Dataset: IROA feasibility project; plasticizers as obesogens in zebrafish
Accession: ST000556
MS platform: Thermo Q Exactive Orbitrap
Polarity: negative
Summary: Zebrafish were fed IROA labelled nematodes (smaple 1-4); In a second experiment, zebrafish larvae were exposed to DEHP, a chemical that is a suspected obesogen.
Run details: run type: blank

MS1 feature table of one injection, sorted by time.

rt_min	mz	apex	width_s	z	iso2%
9.91	300.902	6.3e3	17	-	-
9.92	198.894	5.4e3	2	-	-
9.95	576.863	5.6e3	3	-	-
9.95	253.108	5.1e3	2	-	-
9.97	112.999	1.7e4	14	-	-
9.98	241.108	1.2e4	2	-	-
9.98	226.928	4.6e3	3	-	-
10.00	150.002	5.9e3	5	-	-
10.00	374.906	6.1e3	2	-	-
10.01	78.958	6.9e3	9	-	-
10.01	144.992	4.7e3	4	-	-
10.01	91.030	4.6e3	1	-	-
10.03	155.071	4.8e3	3	-	-
10.04	137.024	2.5e4	11	-	-
10.04	112.989	1.2e4	3	-	-
10.04	228.160	7.6e3	2	-	-
10.05	173.118	9.2e3	3	-	-
10.06	171.103	1.1e4	3	-	-
10.06	211.098	4.6e3	3	-	-
10.07	347.244	1.8e4	2	1	-
10.07	75.008	5.5e3	1	-	-
10.07	243.946	5.2e3	4	-	-
10.09	92.025	1.4e4	38	-	-
10.09	226.966	6.0e3	4	-	-
10.11	172.868	6.3e3	3	-	-
10.12	92.928	6.9e3	5	-	-
10.13	160.976	5.6e3	2	-	-
10.16	576.864	5.3e3	3	-	-
10.16	251.096	4.9e3	2	-	-
10.17	219.893	6.1e3	6	-	-
10.18	89.024	1.1e4	31	-	-
10.19	112.999	1.8e4	5	-	-
10.20	556.881	4.8e3	3	-	-
10.21	80.974	1.3e4	46	-	-
10.21	533.130	1.0e4	3	-	-
10.22	187.098	4.9e3	1	-	-
10.23	92.025	1.2e4	3	-	-
10.24	112.989	1.1e4	2	-	-
10.25	144.992	4.9e3	2	-	-
10.25	347.244	1.6e4	2	1	-
